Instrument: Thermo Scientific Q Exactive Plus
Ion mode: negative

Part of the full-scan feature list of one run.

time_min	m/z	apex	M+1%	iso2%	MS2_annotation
6.70	525.2341	2.4e7	29	6
6.72	241.1083	1.3e6	12	-	C12H17O5-
6.79	206.0824	2.3e6	11	-
6.88	165.0557	2.3e6	-	-	C9H9O3-
6.88	515.2707	3.2e6	24	5
6.88	227.1290	1.4e6	12	1
6.95	613.2859	5.7e6	35	7	C30H45O13-
6.97	89.0243	2.3e6	-	-
6.99	494.0937	1.3e7	23	6
6.99	863.2532	1.2e7	47	15
6.99	516.1145	1.3e6	28	6
7.00	431.0979	1.4e8	23	4
7.00	481.2439	1.1e7	27	5
7.00	527.2498	1.2e6	28	-
7.01	165.0556	1.1e7	9	1	C9H9O3-
7.03	577.1559	1.2e6	29	6	C27H29O14-
7.09	264.0880	1.7e6	13	1
7.13	559.2972	2.5e6	26	6
7.15	89.0245	1.9e6	-	-
7.21	305.1033	3.3e6	17	2	C16H17O6-
7.30	89.0244	2.1e6	-	-
7.31	245.0931	2.1e7	14	1
7.31	289.0831	2.6e6	15	2
7.31	579.1733	2.4e6	32	7	C28H27N4O10-
7.34	89.0245	2.2e6	-	-
7.34	603.3235	2.1e6	29	7
7.45	303.0513	3.8e6	16	2
7.49	204.0668	3.3e6	12	-
7.55	647.3499	1.7e6	31	8
7.61	723.4023	1.4e6	34	9
7.74	691.3759	1.5e6	34	8
7.79	767.4508	1.5e6	38	10
7.90	89.0245	1.9e6	-	-
7.92	735.4020	1.2e6	36	10
7.96	811.4783	1.7e6	40	11
7.98	89.0245	2.0e6	-	-
8.02	485.1669	1.4e6	23	5
8.05	283.0677	1.8e6	8	7
8.09	89.0245	1.9e6	-	-
8.11	431.0984	2.8e6	22	4
8.11	855.5306	2.0e6	41	13
8.15	89.0245	1.9e6	-	-
8.23	301.0355	4.0e6	17	2
8.23	187.0977	2.3e6	9	-
8.25	899.5593	1.7e6	43	14
8.27	89.0245	1.9e6	-	-
8.35	317.0304	8.4e6	16	2
8.39	943.5701	1.7e6	44	13
8.44	319.1915	1.9e6	20	2	C19H27O4-
8.50	431.0983	2.5e6	22	4
8.51	89.0244	1.9e6	-	-
8.52	987.5979	1.7e6	49	16
8.52	447.0933	1.4e6	24	5
8.54	288.6197	1.9e6	30	-
8.54	349.0024	8.2e6	17	4
8.64	431.0984	1.6e6	22	4
8.64	89.0244	1.9e6	-	-
8.64	1031.6262	1.3e6	53	18
8.75	1075.6336	1.2e6	51	18
8.82	352.1768	2.5e6	19	2
8.83	89.0245	1.8e6	-	-
8.84	514.2847	4.8e6	29	4
8.91	626.3547	1.3e6	35	8
8.95	380.9925	2.0e6	16	4
8.96	283.1190	1.5e6	14	2	C14H19O6-
9.16	89.0245	2.0e6	-	-
9.17	494.2447	1.3e6	51	-
9.20	253.0507	1.4e7	15	1
9.23	364.1729	1.6e6	40	-
9.29	89.0246	1.7e6	-	-
9.51	589.3033	8.4e6	38	8
9.55	587.2876	3.4e6	37	-	C33H39N4O6-
9.56	676.3370	2.4e7	37	10
9.56	89.0244	2.1e6	-	-
9.58	285.0407	1.6e6	16	2
9.62	89.0244	1.9e6	-	-
9.63	301.0354	1.3e7	17	2
9.67	971.5233	3.8e6	52	16
9.67	508.2420	2.9e6	57	-
9.70	288.6198	4.1e6	31	-
9.70	89.0245	1.8e6	-	-
9.78	149.0609	1.2e6	9	-
9.80	89.0245	1.8e6	-	-
9.82	514.2845	2.4e6	30	4
9.88	528.2640	5.1e6	30	4
9.93	279.6144	2.3e6	30	-
9.93	569.3331	1.7e6	32	8	C30H49O10-
9.99	89.0245	1.8e6	-	-
10.07	89.0245	1.8e6	-	-
10.08	505.2657	2.9e6	27	5
10.11	112.9856	1.2e6	-	-
10.13	453.2860	1.3e6	27	5
10.14	407.2804	2.3e6	26	4	C24H39O5-
10.32	641.2815	1.7e6	35	8	C31H45O14-
10.35	498.2899	7.9e6	30	3
10.41	624.3391	1.6e6	35	8	C32H50NO11-
10.45	112.9857	1.3e6	-	-
10.47	660.3425	9.7e6	38	9
10.48	514.2847	6.0e7	31	4
10.48	89.0245	2.0e6	-	-
